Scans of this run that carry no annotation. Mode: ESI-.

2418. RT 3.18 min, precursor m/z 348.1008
178.0712[100%];277.0957[100%]

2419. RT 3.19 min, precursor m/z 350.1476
123.0131[100%];178.0769[100%];350.1477[100%]

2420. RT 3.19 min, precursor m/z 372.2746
59.0140[67%];74.0234[100%];140.1073[33%];
180.9403[33%];277.1846[33%];342.2028[33%];
355.0289[33%]

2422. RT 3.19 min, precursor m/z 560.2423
196.0326[8%];253.2211[100%];254.2193[8%];
303.2289[42%];305.2336[8%];305.2631[17%];
450.2488[8%];500.2699[25%];502.2959[17%];
560.2379[17%]

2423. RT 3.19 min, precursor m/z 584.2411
253.2144[8%];269.9546[8%];283.2342[8%];
305.2459[8%];327.2318[25%];329.2505[59%];
500.2793[17%];524.2828[100%];526.2956[50%];
584.2498[25%]

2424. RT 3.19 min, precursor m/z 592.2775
266.8055[20%];283.2389[20%];284.7758[20%];
327.2267[40%];327.2368[60%];524.2667[40%];
526.2924[40%];562.2651[60%];584.2396[40%];
592.2791[100%]

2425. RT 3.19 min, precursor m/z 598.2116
130.8966[25%];152.9963[50%];283.2365[50%];
327.2292[50%];358.9794[25%];420.2553[25%];
524.2667[100%];524.2957[75%];562.2385[25%];
592.2756[75%]

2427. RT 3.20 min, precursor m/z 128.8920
128.8884[100%]

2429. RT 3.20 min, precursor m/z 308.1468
91.0531[33%];95.9343[100%]

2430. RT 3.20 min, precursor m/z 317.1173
41.9953[33%];42.0017[33%];74.0246[100%];
99.9249[33%];100.0035[33%];111.0582[67%];
116.9266[33%];128.0379[33%];142.0633[33%];
207.1135[67%]

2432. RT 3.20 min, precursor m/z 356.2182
87.9742[40%];92.9290[40%];130.0860[40%];
148.0453[40%];149.0472[40%];150.0369[60%];
164.0536[100%];270.2292[60%];284.9203[40%];
296.0946[60%]

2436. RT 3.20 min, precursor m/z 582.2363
281.2464[15%];283.2459[15%];303.2263[22%];
303.2458[15%];327.2291[37%];385.1905[15%];
500.2947[22%];508.3254[15%];524.2793[100%];
582.2372[37%]

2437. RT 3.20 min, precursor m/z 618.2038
94.9268[56%];253.9795[37%];254.9815[19%];
261.1278[19%];327.2240[37%];524.2664[56%];
524.2793[37%];582.2067[37%];582.2372[100%];
583.2412[37%]

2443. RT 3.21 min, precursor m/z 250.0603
74.0233[50%];82.0416[100%];235.1165[50%]

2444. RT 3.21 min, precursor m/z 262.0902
43.0002[27%];114.0380[100%];114.0470[14%];
146.8594[27%]

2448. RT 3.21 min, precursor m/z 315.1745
74.0282[23%];106.0154[12%];108.0199[23%];
133.0142[35%];149.0334[12%];150.0438[100%];
163.0472[12%];164.0571[46%];206.0612[23%];
227.0681[35%]

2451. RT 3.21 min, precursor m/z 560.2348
196.0383[15%];214.0521[7%];259.2397[11%];
259.2510[7%];303.2286[100%];304.2351[7%];
500.2726[15%]

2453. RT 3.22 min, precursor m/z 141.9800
97.9291[100%]

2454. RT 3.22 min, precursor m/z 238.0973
88.0401[67%];97.9333[100%];116.9235[33%];
130.0859[33%];158.1151[33%];176.8936[67%]

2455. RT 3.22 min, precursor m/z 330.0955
94.9254[67%];110.0269[33%];127.9457[33%];
128.0331[33%];130.0875[33%];142.0867[67%];
232.1354[67%];257.9360[67%];258.9254[100%];
294.1320[67%]

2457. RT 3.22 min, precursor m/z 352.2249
93.0374[100%];144.8604[50%];150.0507[100%];
164.0553[100%];254.0758[50%];273.0940[50%];
291.1946[50%];296.0945[100%];296.1115[100%];
308.2259[50%]

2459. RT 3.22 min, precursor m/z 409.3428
59.0161[2%];145.0938[10%];193.9839[5%];
195.9813[5%];290.2219[5%];291.2114[28%];
308.2333[12%];340.2221[10%];352.2277[12%];
409.3404[100%]

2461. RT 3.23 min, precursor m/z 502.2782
89.9662[6%];196.0443[12%];203.1789[6%];
224.0714[17%];227.2037[100%];301.2109[17%];
303.2335[17%];305.2408[35%];409.3432[17%];
452.2782[86%]

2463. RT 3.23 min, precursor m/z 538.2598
152.8867[6%];196.0246[6%];281.2487[76%];
283.2600[35%];478.2872[100%];479.2926[19%];
480.2744[13%];480.3021[83%];536.2412[26%];
538.2572[87%]

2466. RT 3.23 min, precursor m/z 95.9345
79.9601[100%]

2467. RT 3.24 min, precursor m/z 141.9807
97.9292[100%];97.9417[14%]

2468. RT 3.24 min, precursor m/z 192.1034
74.0210[33%];97.9278[33%];156.8492[100%]

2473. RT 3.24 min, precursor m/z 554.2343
72.9417[10%];159.9635[41%];191.9365[21%];
195.9795[10%];203.9529[100%];247.9429[10%];
260.9962[10%];281.2347[10%];478.2906[21%];
480.3117[31%]

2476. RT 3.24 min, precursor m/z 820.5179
405.2261[18%];405.2487[9%];703.4490[18%];
703.4677[18%];719.4525[27%];733.4803[66%];
733.5298[18%];734.4891[18%];790.5037[27%];
820.5160[100%]

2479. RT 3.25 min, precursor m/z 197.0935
116.0728[100%]

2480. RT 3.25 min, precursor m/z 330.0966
87.9730[67%];89.9677[67%];94.9241[33%];
123.9500[33%];127.9426[33%];142.9659[33%];
257.9204[67%];257.9317[33%];258.9301[100%];
294.1396[33%]

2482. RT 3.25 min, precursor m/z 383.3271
108.9171[13%];142.9692[13%];145.0974[52%];
207.0105[26%];262.0962[13%];323.0816[13%];
383.3288[100%]

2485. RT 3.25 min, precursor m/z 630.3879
196.0346[6%];281.2490[100%];282.2490[5%];
478.2846[7%];630.3798[31%]

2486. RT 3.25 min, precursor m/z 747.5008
152.9946[12%];281.2443[33%];283.2650[24%];
327.2369[18%];419.2594[30%];419.2738[18%];
437.2726[24%];478.2939[18%];630.3868[68%];
747.5017[100%]

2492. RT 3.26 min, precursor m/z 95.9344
79.9576[100%]

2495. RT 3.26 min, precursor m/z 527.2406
179.0326[25%];256.2375[25%];277.2104[25%];
389.1805[50%];459.2351[25%];475.3207[50%];
477.3478[50%];491.2378[50%];491.2783[100%]

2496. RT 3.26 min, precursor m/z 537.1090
72.9922[50%];256.0621[50%];256.0801[50%];
267.0673[50%];282.2490[50%];475.3391[100%];
477.3355[100%];479.2870[50%];493.2205[50%]

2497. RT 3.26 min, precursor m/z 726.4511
519.9773[33%];690.3922[33%];694.3483[33%];
696.4196[100%];696.4455[100%];696.4715[67%];
726.4534[100%]

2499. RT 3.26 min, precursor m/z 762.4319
92.9264[14%];270.7887[14%];419.2565[14%];
675.4656[14%];696.4418[100%];697.4137[14%];
697.4360[14%];726.4648[74%];755.4752[27%];
762.4236[41%]

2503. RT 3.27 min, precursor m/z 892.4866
723.4873[60%];810.5207[60%];810.5407[40%];
810.5687[40%];846.5273[80%];846.5764[40%];
847.5660[40%];856.4909[40%];856.5279[60%];
892.4942[100%]

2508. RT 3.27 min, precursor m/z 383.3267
74.0222[11%];91.9671[11%];98.0238[11%];
116.0652[11%];145.1007[32%];198.9491[11%];
199.1097[11%];203.0769[22%];383.3286[100%]

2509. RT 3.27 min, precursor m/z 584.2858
195.9735[8%];262.1143[15%];292.1234[15%];
383.3341[23%];402.2473[15%];486.2734[8%];
516.2860[8%];518.3026[100%];519.2980[8%];
548.3154[23%]

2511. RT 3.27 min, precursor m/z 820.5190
391.2204[18%];405.2542[12%];417.2303[12%];
721.4814[40%];733.4535[18%];733.4839[48%];
733.5220[18%];808.5053[100%];809.5005[18%];
820.5078[96%]

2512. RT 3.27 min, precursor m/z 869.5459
241.0048[1%];303.2263[1%];565.3044[1%];
733.4687[3%];808.4694[1%];808.5213[2%];
820.5118[10%];820.5440[4%];820.5681[3%];
869.5344[100%]

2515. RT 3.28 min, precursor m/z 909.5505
897.5466[1%];907.5385[7%];909.5503[100%]

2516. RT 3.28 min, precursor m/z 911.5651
907.5173[2%];909.5460[38%];911.5601[100%]

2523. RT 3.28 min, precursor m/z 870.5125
196.0424[5%];241.0005[3%];253.2054[3%];
253.2210[3%];255.2374[49%];452.2755[8%];
868.8260[3%];870.5250[100%]

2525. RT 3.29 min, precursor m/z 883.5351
881.5168[2%];883.5289[100%]

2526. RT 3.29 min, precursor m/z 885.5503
883.5289[9%];885.5515[100%]

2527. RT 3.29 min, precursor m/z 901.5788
885.5432[100%];886.5554[5%];901.5797[8%]

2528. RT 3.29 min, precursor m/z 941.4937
883.5330[35%];885.5557[100%];886.5554[8%];
901.5755[81%];902.5800[10%];941.4858[100%]

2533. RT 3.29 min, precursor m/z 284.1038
74.0186[25%];92.9264[100%];94.9269[50%];
108.0171[50%];116.0486[25%];156.0672[25%]

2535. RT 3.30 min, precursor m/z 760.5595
152.9912[6%];255.2332[6%];283.2581[6%];
389.2057[8%];391.2180[12%];417.2308[9%];
671.4584[35%];673.4771[100%];674.4911[13%];
758.4872[62%]

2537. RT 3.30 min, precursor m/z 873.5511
871.5253[22%];873.5508[100%]

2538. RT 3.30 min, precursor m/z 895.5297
871.5419[14%];873.5467[100%];874.5479[14%]

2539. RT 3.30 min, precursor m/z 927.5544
869.5270[4%];871.5087[16%];873.5425[100%];
874.5645[14%];895.5280[30%];896.4828[4%];
896.5080[4%];927.5609[27%]

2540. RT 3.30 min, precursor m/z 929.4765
871.4880[31%];871.5170[63%];871.5710[31%];
873.4885[31%];873.5508[100%];873.6048[31%];
895.5364[47%];927.4881[47%];927.5223[90%];
927.5566[63%]

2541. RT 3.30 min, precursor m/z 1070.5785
871.4963[4%];871.5544[12%];873.5301[15%];
885.5566[8%];927.5737[8%];929.4662[15%];
929.5390[8%];929.5947[8%];929.6290[8%];
1070.5787[100%]

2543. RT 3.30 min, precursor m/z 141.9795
97.9321[100%]

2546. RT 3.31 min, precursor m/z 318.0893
74.0234[59%];96.9597[29%];111.0554[73%];
116.0486[44%];142.0685[100%];155.0472[29%];
156.0707[29%];181.0746[29%];183.0978[73%];
240.1181[29%]

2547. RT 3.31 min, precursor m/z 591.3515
111.0613[2%];116.0471[2%];142.0702[4%];
152.9982[2%];156.0689[2%];183.0901[2%];
197.0768[2%];591.3600[100%]

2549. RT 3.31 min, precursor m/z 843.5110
281.2468[4%];415.2098[4%];417.2423[8%];
417.2538[4%];591.3600[12%];697.4734[32%];
784.4281[8%];784.5107[57%];785.5265[8%];
843.5132[100%]

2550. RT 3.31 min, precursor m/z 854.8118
241.0138[11%];301.2187[11%];391.2264[11%];
697.4846[22%];784.4832[33%];843.4438[22%];
843.5010[100%];844.5052[22%];844.5338[22%];
852.8107[22%]

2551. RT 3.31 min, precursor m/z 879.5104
855.4965[100%]

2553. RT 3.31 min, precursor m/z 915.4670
317.2162[10%];611.2195[10%];677.2236[7%];
855.4923[7%];857.5197[57%];879.4706[7%];
879.5081[10%];897.5265[17%];900.5641[100%];
901.5680[21%]

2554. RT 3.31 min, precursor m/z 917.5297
857.5238[8%];857.5691[4%];859.5289[18%];
860.5385[4%];897.5307[4%];899.5145[15%];
900.5557[6%];915.4980[19%];915.5830[35%];
917.5271[100%]

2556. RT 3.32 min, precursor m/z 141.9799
95.9371[9%];97.9334[100%];141.9780[19%]

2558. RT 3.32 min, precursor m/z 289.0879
73.0282[50%];74.0222[100%];85.0002[50%];
92.9264[50%];94.9227[50%];95.0336[50%];
96.9583[50%];101.0052[50%];142.0215[50%]

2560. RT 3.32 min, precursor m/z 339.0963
58.0229[100%];78.9568[100%];110.0271[100%];
128.0300[100%];146.8664[100%];259.1495[100%];
295.0995[100%]

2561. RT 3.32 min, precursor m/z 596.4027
110.0197[50%];126.0141[50%];127.0478[50%];
181.0613[50%];193.9743[50%];268.8015[50%];
283.2508[100%];337.2381[50%];339.1969[50%];
465.3135[100%]

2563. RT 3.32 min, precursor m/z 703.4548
136.9617[20%];152.9981[20%];281.2419[20%];
391.2150[40%];417.2391[60%];417.2592[40%];
596.3830[60%];596.4036[60%];699.4894[100%];
699.5266[40%]

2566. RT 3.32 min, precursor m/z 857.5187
855.5041[2%];857.5192[100%]

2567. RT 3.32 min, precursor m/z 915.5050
857.5192[100%];858.5234[10%];915.5101[9%]

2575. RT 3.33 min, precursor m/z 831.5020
417.2363[6%];673.4949[2%];699.4894[21%];
700.4932[2%];745.4822[2%];760.4849[4%];
760.5159[6%];786.5266[31%];787.5436[3%];
831.4965[100%]

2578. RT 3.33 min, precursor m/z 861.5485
847.5372[1%];861.5480[100%]

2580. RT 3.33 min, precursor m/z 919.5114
859.5201[4%];861.5563[87%];862.5176[6%];
862.5506[7%];875.5532[100%];876.5596[6%];
901.5253[4%];901.5421[4%];919.4982[79%]

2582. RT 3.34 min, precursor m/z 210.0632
78.9607[50%];172.0683[100%];178.0433[100%]

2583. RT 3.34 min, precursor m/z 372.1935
42.0027[25%];74.0199[50%];92.9211[25%];
96.0308[25%];237.1986[25%];277.1779[50%];
277.1943[100%];294.2218[100%];338.1939[50%];
338.2120[50%]

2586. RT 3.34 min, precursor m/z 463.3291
89.9664[33%];140.9753[67%];142.9694[100%];
154.0568[33%];193.9745[33%];195.9719[67%];
195.9837[67%];197.9715[33%];227.1978[67%];
250.9637[33%]

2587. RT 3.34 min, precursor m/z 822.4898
195.9738[50%];463.3308[50%];721.4636[100%];
721.4788[100%];735.4729[50%]

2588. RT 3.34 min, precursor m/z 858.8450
223.0089[21%];241.0117[28%];255.2378[21%];
391.2294[28%];392.2278[21%];417.2310[21%];
553.2827[35%];554.2879[21%];822.5107[100%];
856.8290[39%]

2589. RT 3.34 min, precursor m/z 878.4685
858.5203[30%];859.5293[100%]

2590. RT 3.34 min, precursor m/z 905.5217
847.5341[8%];858.5203[29%];858.5615[11%];
859.5334[100%];878.4504[8%];878.5378[8%];
878.5712[8%];905.5092[25%]

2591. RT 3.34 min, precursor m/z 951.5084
833.5125[30%];858.5491[45%];859.4881[45%];
859.5417[85%];891.4418[96%];905.4796[59%];
905.5388[100%];905.5599[45%];915.4135[45%];
915.4602[59%]

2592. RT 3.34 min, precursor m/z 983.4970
858.5162[32%];859.5087[49%];859.5375[49%];
891.4418[32%];905.4965[32%];905.5134[32%];
923.5003[32%];945.4709[32%];947.4941[49%];
951.5424[100%]

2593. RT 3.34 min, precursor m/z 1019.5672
94.9297[33%];641.2541[33%];858.5533[33%];
859.5046[67%];859.5252[33%];945.4969[67%];
947.5070[67%];983.4689[100%];983.5085[67%];
984.3945[67%]

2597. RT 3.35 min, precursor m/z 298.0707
92.9184[50%];109.0360[50%];152.0716[50%];
154.0499[100%]

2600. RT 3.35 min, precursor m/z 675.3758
291.1952[33%];291.2168[67%];308.2314[67%];
352.2231[67%];386.2233[33%];571.2610[100%];
630.3240[100%];630.3416[33%];639.4194[67%];
675.3823[100%]

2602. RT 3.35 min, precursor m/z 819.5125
255.2356[5%];389.1920[5%];391.2238[9%];
409.2275[3%];645.4454[64%];646.4311[9%];
646.4632[7%];732.4656[52%];733.4737[10%];
819.5071[100%]

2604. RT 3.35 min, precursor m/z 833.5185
747.4948[1%];833.5165[100%]

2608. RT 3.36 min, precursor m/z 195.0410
176.8994[100%]

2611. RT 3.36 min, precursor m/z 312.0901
46.9977[100%];88.0362[33%];100.0443[33%];
102.0571[33%];135.0461[67%];146.0331[67%];
160.0417[67%];202.0849[67%];227.0725[67%];
276.0978[67%]

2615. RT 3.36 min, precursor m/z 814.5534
659.4564[25%];673.4947[17%];687.4561[17%];
687.4819[34%];727.5178[34%];727.5367[17%];
746.4683[17%];774.5297[47%];774.5648[17%];
814.5538[100%]

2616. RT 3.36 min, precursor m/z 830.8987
673.4655[25%];687.4893[25%];726.4986[25%];
727.5026[75%];746.4568[25%];774.5179[75%];
774.5570[25%];812.5098[25%];814.5056[50%];
814.5457[100%]

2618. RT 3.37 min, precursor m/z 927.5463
831.4922[17%];833.4951[24%];833.5356[17%];
891.4573[70%];891.5118[27%];891.5663[21%];
891.5916[21%];892.4561[17%];892.4938[13%];
927.5472[100%]

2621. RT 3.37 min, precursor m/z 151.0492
41.9990[40%];42.0063[20%];65.9989[20%];
80.0280[40%];108.0200[100%]

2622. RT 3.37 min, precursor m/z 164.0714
108.0214[100%]

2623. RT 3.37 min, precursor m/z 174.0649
130.0459[50%];157.0393[100%]

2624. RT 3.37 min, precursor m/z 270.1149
59.0107[100%];92.9264[100%];94.9186[100%]

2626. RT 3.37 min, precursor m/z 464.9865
96.0087[15%];114.0155[20%];131.0462[10%];
142.9725[15%];195.9795[20%];197.9732[15%];
248.9794[10%];250.9767[10%];283.2389[100%];
301.9798[10%]

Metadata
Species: Homo sapiens
Acquired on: ABI Sciex 6600 TripleTOF
Study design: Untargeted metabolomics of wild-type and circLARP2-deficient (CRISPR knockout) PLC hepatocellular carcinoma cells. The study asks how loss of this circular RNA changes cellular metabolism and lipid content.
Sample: strain: PLC/PRF/5 (PLC) hepatocellular carcinoma cell line; material: Cultured cells; genotype: circLARP2 knockout; chromatography: HILIC; ACQUITY UPLC BEH Amide (100 x 2.1mm,1.7um)
Project: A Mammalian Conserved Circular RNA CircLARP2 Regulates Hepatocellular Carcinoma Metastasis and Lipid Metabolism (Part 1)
